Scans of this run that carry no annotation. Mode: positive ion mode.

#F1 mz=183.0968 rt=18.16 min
[98.9871, 7]
[127.0156, 12]
[137.9604, 9]
[138.9768, 9]
[141.9320, 8]
[141.9577, 33]
[155.0465, 22]
[155.0681, 11]
[165.0909, 31]
[183.0985, 100]

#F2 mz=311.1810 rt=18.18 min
[205.1834, 21]
[221.0906, 21]
[237.1087, 16]
[255.1253, 31]
[275.1651, 63]
[281.0422, 46]
[293.1609, 21]
[293.1721, 24]
[293.2150, 25]
[311.1810, 100]

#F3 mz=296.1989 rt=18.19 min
[158.9755, 23]
[184.0114, 16]
[233.1297, 24]
[233.1406, 57]
[242.1545, 28]
[258.2667, 26]
[260.1748, 52]
[261.1953, 58]
[278.1867, 40]
[278.2188, 100]

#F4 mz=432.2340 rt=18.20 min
[105.0695, 64]
[121.0639, 24]
[129.0580, 10]
[147.0669, 13]
[267.1212, 26]
[339.2784, 15]
[387.1745, 26]
[387.1894, 19]
[414.2984, 100]
[432.2341, 16]

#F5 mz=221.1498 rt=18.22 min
[111.0833, 6]
[161.0962, 5]
[161.1313, 6]
[165.0901, 15]
[175.1481, 5]
[193.1582, 22]
[203.1430, 13]
[206.1575, 5]
[219.1420, 7]
[221.1515, 100]

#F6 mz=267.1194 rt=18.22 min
[121.0648, 100]
[129.0559, 18]
[147.0617, 30]
[207.0950, 38]
[219.1457, 62]
[221.1231, 20]
[221.1540, 23]
[221.1747, 15]
[249.1425, 22]
[249.1779, 54]

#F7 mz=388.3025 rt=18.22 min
[105.0704, 89]
[106.0733, 48]
[121.0659, 9]
[122.0679, 4]
[145.0506, 5]
[147.0655, 4]
[244.2621, 3]
[270.2806, 14]
[355.0703, 5]
[388.3042, 100]

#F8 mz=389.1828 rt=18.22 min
[105.0708, 100]
[106.0728, 86]
[107.0795, 19]
[121.0650, 16]
[123.0663, 12]
[129.0605, 13]
[271.2775, 18]
[333.1727, 29]
[335.2420, 18]
[372.1183, 21]

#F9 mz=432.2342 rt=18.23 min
[105.0695, 86]
[119.0511, 5]
[121.0665, 39]
[147.0655, 10]
[267.1205, 51]
[281.0961, 13]
[321.2620, 15]
[339.2574, 6]
[387.1856, 100]
[414.2944, 94]

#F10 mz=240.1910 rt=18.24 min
[81.0690, 11]
[95.0847, 6]
[97.0990, 6]
[135.1166, 10]
[163.1477, 8]
[187.1410, 24]
[187.1597, 6]
[222.1117, 29]
[222.1621, 36]
[223.1713, 100]

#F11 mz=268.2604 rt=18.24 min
[196.1150, 3]
[208.1148, 5]
[220.1431, 5]
[222.0381, 3]
[222.1356, 3]
[222.1849, 6]
[233.1355, 12]
[250.1579, 10]
[250.1889, 6]
[268.2600, 100]

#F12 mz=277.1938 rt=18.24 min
[117.0729, 22]
[173.0097, 8]
[217.1405, 89]
[219.0470, 100]
[219.1572, 52]
[231.2011, 6]
[235.1695, 11]
[241.1617, 7]
[259.1652, 19]
[259.1848, 8]

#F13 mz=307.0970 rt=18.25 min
[140.9991, 5]
[149.0750, 4]
[215.1165, 5]
[217.1400, 80]
[219.0455, 100]
[219.1571, 72]
[245.1708, 20]
[247.1895, 15]
[251.1227, 8]
[265.1963, 40]

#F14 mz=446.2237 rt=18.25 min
[60.0575, 13]
[73.0518, 8]
[147.0674, 5]
[148.0692, 6]
[325.9945, 8]
[340.9988, 11]
[341.0169, 31]
[342.0174, 100]
[430.0846, 29]
[430.1145, 8]

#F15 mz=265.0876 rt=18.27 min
[91.0530, 3]
[140.9986, 4]
[209.1137, 3]
[217.1398, 100]
[219.0471, 64]
[219.1559, 85]
[237.1648, 3]
[245.1708, 22]
[247.1859, 19]

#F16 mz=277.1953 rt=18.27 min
[117.0732, 24]
[161.0990, 14]
[177.0935, 13]
[183.1172, 11]
[203.1116, 12]
[217.1400, 82]
[219.0472, 100]
[219.1610, 35]
[235.1694, 73]
[259.1743, 12]

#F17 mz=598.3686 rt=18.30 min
[184.1730, 2]
[216.1317, 5]
[382.2201, 4]
[458.2491, 4]
[458.2657, 1]
[498.2740, 12]
[498.2929, 5]
[598.3647, 100]

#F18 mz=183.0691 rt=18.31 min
[97.9691, 8]
[98.9875, 7]
[105.0315, 7]
[123.0445, 27]
[127.0133, 14]
[137.0594, 39]
[137.9636, 14]
[141.9580, 36]
[155.0544, 26]
[165.0546, 100]

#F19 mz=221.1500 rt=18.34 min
[161.0954, 100]
[175.1120, 4]
[185.1269, 2]
[193.1599, 2]
[203.1072, 14]
[203.1457, 2]
[221.1494, 11]

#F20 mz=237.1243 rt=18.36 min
[91.0560, 3]
[105.0324, 13]
[123.0049, 3]
[149.0787, 3]
[159.1159, 3]
[179.1071, 13]
[213.1133, 3]
[217.1400, 82]
[219.1567, 100]
[237.1280, 62]

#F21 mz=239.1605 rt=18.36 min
[123.0412, 8]
[137.0580, 12]
[165.0529, 100]
[183.0638, 52]
[185.1286, 6]
[203.1413, 11]
[221.1190, 12]
[221.1528, 27]
[222.1838, 11]
[239.1596, 48]

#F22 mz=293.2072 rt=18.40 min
[191.1037, 13]
[221.1475, 8]
[229.1605, 14]
[235.1299, 11]
[237.1096, 41]
[247.1704, 32]
[257.1581, 17]
[275.1674, 46]
[275.2006, 27]
[293.2055, 100]

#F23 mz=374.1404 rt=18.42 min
[97.0291, 13]
[137.0945, 19]
[153.0915, 14]
[184.0950, 22]
[268.0009, 14]
[268.9965, 25]
[270.0029, 50]
[333.0644, 46]
[356.2719, 22]
[358.0637, 100]

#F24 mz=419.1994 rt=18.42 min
[57.0732, 6]
[71.0906, 21]
[85.1002, 61]
[149.0236, 100]
[167.0384, 42]
[401.2604, 66]
[402.9777, 33]

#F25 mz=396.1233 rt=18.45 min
[209.1153, 2]
[213.0372, 53]
[224.1978, 8]
[302.1641, 2]
[307.0044, 8]
[349.1261, 54]
[351.1069, 10]
[378.2841, 8]
[378.3069, 5]
[396.1256, 100]

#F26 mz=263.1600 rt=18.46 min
[123.0424, 24]
[131.0856, 20]
[133.0645, 29]
[139.0384, 100]
[185.1302, 26]
[207.1019, 18]
[217.1428, 96]
[231.1366, 23]
[245.0687, 20]
[245.1550, 22]

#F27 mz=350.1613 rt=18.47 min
[113.0635, 10]
[123.1207, 10]
[136.0425, 100]
[141.0899, 27]
[276.0438, 39]
[278.1209, 37]
[304.0426, 13]
[304.1954, 17]
[332.1779, 16]
[333.2290, 43]

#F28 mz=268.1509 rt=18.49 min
[177.0555, 25]
[182.0711, 15]
[206.0863, 48]
[206.1170, 21]
[222.1842, 100]
[224.1041, 17]
[227.1016, 84]
[232.1179, 17]
[233.0647, 17]
[233.1358, 17]

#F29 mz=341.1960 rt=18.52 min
[237.1489, 27]
[253.1467, 24]
[270.2411, 20]
[272.0540, 24]
[284.2595, 100]
[295.1262, 46]
[295.2709, 24]
[305.2111, 26]
[323.0204, 19]
[323.2242, 33]

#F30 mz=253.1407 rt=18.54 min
[197.1159, 26]
[207.1026, 15]
[215.0964, 15]
[217.1529, 19]
[217.1620, 15]
[224.0964, 20]
[225.1494, 13]
[233.1412, 16]
[235.1427, 100]
[235.1669, 64]

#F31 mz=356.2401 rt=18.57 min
[209.1189, 22]
[237.1131, 45]
[255.1264, 27]
[267.9969, 29]
[293.1758, 32]
[298.2835, 11]
[303.2375, 26]
[311.1837, 100]
[321.2307, 10]
[338.2464, 24]

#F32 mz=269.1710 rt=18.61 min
[153.0857, 13]
[195.0947, 10]
[195.1078, 35]
[195.1362, 16]
[207.0363, 13]
[213.1231, 9]
[233.1953, 9]
[234.1394, 14]
[251.1650, 100]
[251.1994, 18]

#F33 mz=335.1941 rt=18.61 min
[261.1952, 13]
[277.1802, 8]
[281.2065, 14]
[289.0750, 9]
[289.0931, 9]
[289.1950, 100]
[299.2025, 35]
[299.2343, 29]
[317.2109, 68]
[317.2471, 16]

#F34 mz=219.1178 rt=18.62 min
[87.0578, 2]
[140.9963, 2]
[173.0105, 2]
[175.0564, 5]
[175.0938, 6]
[187.0936, 3]
[191.0884, 37]
[203.1390, 5]
[217.1406, 25]
[219.1211, 100]

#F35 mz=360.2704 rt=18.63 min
[255.1192, 8]
[270.2882, 32]
[272.2658, 13]
[273.0928, 13]
[273.1037, 18]
[288.2881, 8]
[298.2903, 9]
[301.1454, 8]
[316.2877, 100]
[360.2708, 83]

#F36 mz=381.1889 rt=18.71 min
[137.0970, 10]
[145.0489, 25]
[151.1488, 11]
[177.1259, 17]
[193.1566, 15]
[195.1371, 100]
[219.1417, 11]
[237.1508, 12]
[255.1552, 10]
[381.1860, 87]

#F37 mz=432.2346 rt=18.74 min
[69.0367, 8]
[105.0710, 81]
[121.0643, 45]
[129.0663, 9]
[133.0700, 12]
[147.0574, 23]
[267.1252, 40]
[369.1655, 10]
[387.1811, 100]
[432.2365, 11]

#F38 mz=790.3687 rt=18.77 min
[105.0706, 61]
[121.0649, 23]
[129.0556, 4]
[147.0652, 11]
[267.1236, 37]
[281.1025, 7]
[316.3207, 4]
[369.1602, 3]
[369.1791, 2]
[387.1790, 100]

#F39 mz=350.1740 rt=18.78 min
[99.0454, 5]
[101.0250, 2]
[145.0494, 11]
[159.0655, 100]
[201.1116, 51]
[213.0711, 2]
[314.2965, 4]
[332.1875, 4]
[332.2173, 2]
[350.1689, 12]

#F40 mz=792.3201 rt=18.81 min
[105.0701, 41]
[121.0646, 19]
[226.0706, 25]
[267.1239, 18]
[286.0970, 100]
[346.1266, 85]
[387.1785, 37]
[388.1818, 59]
[389.1891, 28]
[406.1494, 20]

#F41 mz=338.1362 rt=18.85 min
[105.0707, 21]
[161.0929, 22]
[218.0801, 100]
[233.1444, 24]
[278.1100, 27]
[289.0903, 33]
[289.1040, 22]
[292.0862, 23]
[320.2581, 41]
[331.0952, 19]

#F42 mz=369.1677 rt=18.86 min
[105.0701, 70]
[176.1053, 14]
[281.0497, 13]
[323.1745, 77]
[323.2033, 10]
[333.2265, 13]
[351.1794, 21]
[352.2021, 9]
[352.2191, 9]
[369.1705, 100]

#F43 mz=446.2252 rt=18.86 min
[60.0581, 17]
[147.0664, 8]
[148.0652, 5]
[202.1086, 3]
[208.0369, 3]
[325.9864, 7]
[341.0142, 33]
[342.0169, 100]
[430.0702, 4]
[430.0878, 10]

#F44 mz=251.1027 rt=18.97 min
[75.0267, 9]
[105.0335, 23]
[129.0732, 4]
[139.0403, 7]
[195.1087, 3]
[215.1259, 5]
[219.1617, 3]
[223.1113, 18]
[233.1356, 100]
[251.1059, 12]

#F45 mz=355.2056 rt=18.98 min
[145.0991, 1]
[245.1553, 1]
[266.9983, 6]
[281.0444, 1]
[283.1904, 4]
[309.2567, 15]
[319.2365, 1]
[337.1866, 1]
[337.2541, 3]
[355.2097, 100]

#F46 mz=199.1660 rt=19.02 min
[69.0728, 25]
[71.0526, 5]
[111.1184, 100]

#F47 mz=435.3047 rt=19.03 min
[60.0578, 29]
[60.0852, 4]
[376.2578, 80]
[398.2353, 23]
[435.3051, 100]

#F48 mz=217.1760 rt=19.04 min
[69.0731, 26]
[111.1188, 100]
[129.0701, 10]
[129.1290, 16]
[147.0862, 5]
[155.0599, 4]
[173.0801, 9]
[199.1708, 27]
[201.1125, 3]
[208.1083, 8]

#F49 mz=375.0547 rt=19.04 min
[269.0025, 16]
[269.9829, 13]
[270.9882, 43]
[271.0045, 21]
[281.0985, 58]
[291.1899, 93]
[343.1076, 25]
[357.2029, 15]
[359.0551, 31]
[359.0669, 100]

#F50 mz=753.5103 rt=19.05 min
[376.2569, 42]
[377.2609, 100]
[378.2648, 56]

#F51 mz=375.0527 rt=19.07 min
[125.0723, 13]
[261.1362, 15]
[268.9931, 25]
[270.9817, 33]
[281.0985, 41]
[291.1942, 42]
[329.1381, 14]
[329.1483, 17]
[357.0620, 11]
[359.0680, 100]

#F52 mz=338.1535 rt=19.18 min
[123.1176, 3]
[124.1117, 6]
[136.0517, 1]
[138.0495, 36]
[164.0650, 2]
[220.1305, 2]
[241.1423, 1]
[242.1383, 12]
[297.1149, 1]
[338.1561, 100]

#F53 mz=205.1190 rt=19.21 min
[91.0566, 8]
[105.0337, 11]
[115.0571, 9]
[117.0699, 18]
[149.0217, 52]
[149.0635, 10]
[158.9705, 9]
[159.1158, 56]
[187.1095, 65]
[205.1205, 100]

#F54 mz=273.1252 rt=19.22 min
[71.0906, 2]
[123.0761, 3]
[149.1246, 2]
[149.1362, 7]
[163.1392, 2]
[163.1518, 2]
[185.0114, 4]
[255.1276, 1]
[255.2097, 9]
[273.1250, 100]

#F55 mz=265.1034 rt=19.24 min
[91.0548, 3]
[135.0619, 3]
[217.1409, 100]
[219.1556, 98]
[245.1715, 28]
[247.1871, 19]

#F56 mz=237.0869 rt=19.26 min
[91.0561, 4]
[135.0607, 3]
[149.0790, 4]
[159.0421, 6]
[159.1193, 3]
[191.0849, 29]
[209.0947, 25]
[217.1405, 87]
[219.0772, 8]
[219.1562, 100]

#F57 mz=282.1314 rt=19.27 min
[55.0191, 18]
[99.0453, 48]
[127.0413, 94]
[158.9724, 14]
[188.0090, 15]
[193.0939, 16]
[236.1595, 40]
[237.0869, 57]
[265.1095, 100]
[265.1436, 12]

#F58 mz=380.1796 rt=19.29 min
[123.1181, 4]
[124.1122, 11]
[136.0515, 48]
[138.0523, 1]
[162.0654, 3]
[166.1288, 2]
[256.2166, 2]
[286.1614, 7]
[286.1829, 2]
[380.1845, 100]

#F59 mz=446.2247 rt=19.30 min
[60.0580, 6]
[73.0486, 4]
[147.0648, 4]
[148.0695, 6]
[203.0564, 6]
[207.0377, 3]
[325.9927, 9]
[341.0173, 30]
[342.0191, 100]
[430.0881, 24]

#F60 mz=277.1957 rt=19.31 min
[75.0261, 6]
[117.0725, 16]
[149.0830, 21]
[160.9553, 8]
[187.0937, 5]
[217.1390, 100]
[219.1293, 5]
[219.1558, 59]
[259.0525, 4]
[277.1933, 29]

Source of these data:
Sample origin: Aspergillus sydowii
Mass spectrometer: TripleTOF 5600
Sample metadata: method: TripleTOF 5600+ positive, Phenyl-Hexyl nanoLC; material: culture supernatant; treatment: 1 M NaCl (optimal); strain: EXF-12860; time: 4 days
Title: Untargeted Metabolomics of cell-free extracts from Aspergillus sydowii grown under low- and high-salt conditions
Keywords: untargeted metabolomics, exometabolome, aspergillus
